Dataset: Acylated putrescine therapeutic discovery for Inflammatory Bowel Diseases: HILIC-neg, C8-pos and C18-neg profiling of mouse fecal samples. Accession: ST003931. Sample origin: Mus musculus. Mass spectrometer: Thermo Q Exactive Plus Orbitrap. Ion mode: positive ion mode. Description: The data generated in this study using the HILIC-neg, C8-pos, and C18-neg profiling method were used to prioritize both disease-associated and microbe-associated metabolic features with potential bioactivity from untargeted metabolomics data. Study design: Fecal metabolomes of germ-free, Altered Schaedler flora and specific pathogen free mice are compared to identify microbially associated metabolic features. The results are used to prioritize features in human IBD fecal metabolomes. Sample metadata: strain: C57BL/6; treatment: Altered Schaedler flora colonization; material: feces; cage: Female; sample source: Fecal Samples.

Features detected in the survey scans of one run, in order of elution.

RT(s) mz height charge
265 451.390 4.0e5 1
265 297.082 3.6e5 -
265 389.112 2.8e5 -
265 514.374 2.1e5 -
265 468.369 1.9e5 1
266 328.321 3.3e5 1
266 256.300 1.9e5 -
266 453.298 4.4e5 1
266 326.378 2.9e5 -
266 308.295 2.1e5 -
266 357.300 3.7e5 1
267 392.313 9.1e5 1
267 370.331 6.6e5 1
267 518.324 6.1e5 1
267 343.227 2.0e5 -
267 305.269 1.8e5 -
267 346.332 6.8e5 1
267 261.242 3.1e5 1
267 631.921 3.0e5 2
267 448.363 2.4e5 1
267 328.284 1.9e5 -
267 413.266 2.1e5 -
268 623.434 3.9e5 2
268 469.343 8.3e5 2
268 404.338 2.8e5 1
268 448.342 2.3e5 1
268 263.237 1.0e6 1
268 579.409 8.7e5 2
268 557.395 7.7e5 2
268 245.226 2.4e5 -
268 283.225 1.9e5 -
269 513.370 8.6e5 2
269 316.285 6.4e5 1
269 601.421 5.3e5 2
269 529.458 4.2e5 1
269 373.351 3.1e5 -
269 535.382 8.7e5 2
269 272.258 7.5e5 -
269 349.181 6.6e5 1
269 294.240 3.6e5 1
269 491.858 3.1e5 -
269 466.374 1.8e5 -
269 371.163 4.4e5 -
270 580.412 1.8e5 -
270 491.356 5.0e5 1
270 306.277 4.8e5 1
270 250.178 2.5e5 -
270 429.297 2.1e5 -
270 436.327 6.1e5 1
270 410.324 5.6e5 -
270 653.934 3.6e5 2
271 331.224 6.8e5 1
271 441.321 6.5e5 1
271 227.128 4.8e5 -
271 485.346 2.1e5 1
271 494.324 5.6e5 1
271 419.277 3.6e5 1
271 314.277 2.9e5 -
271 271.154 2.4e5 -
271 340.284 2.3e5 -
272 348.287 2.8e5 -
272 463.303 2.7e5 1
272 428.337 2.4e5 1
272 431.313 2.9e5 -
272 237.164 4.6e5 1
272 229.236 2.3e5 -
272 409.271 2.2e5 1
272 638.929 2.0e5 -
273 395.333 3.4e5 1
273 358.331 2.2e5 1
273 480.335 2.0e5 2
273 252.045 2.9e5 -
274 368.316 7.2e5 1
274 360.362 3.4e5 1
274 810.557 3.1e5 -
274 458.321 2.5e5 2
274 549.380 2.2e5 2
274 527.367 2.2e5 2
274 854.584 1.8e5 1
274 422.324 3.0e5 -
274 436.308 2.3e5 2
274 411.322 2.0e5 -
274 414.298 1.9e5 -
274 722.505 8.8e5 1
274 390.298 6.2e5 1
274 766.531 5.5e5 1
274 336.287 9.3e5 1
274 238.067 5.3e5 -
275 326.305 2.7e5 1
275 449.154 7.9e5 -
275 314.305 6.4e5 -
275 330.300 8.6e5 1
276 366.298 2.7e5 -
276 497.360 5.5e5 -
276 482.324 5.8e5 1
276 660.942 4.4e5 2
276 309.240 3.4e5 1
277 630.442 5.3e5 2
277 428.373 2.5e5 1
277 609.432 2.0e5 -
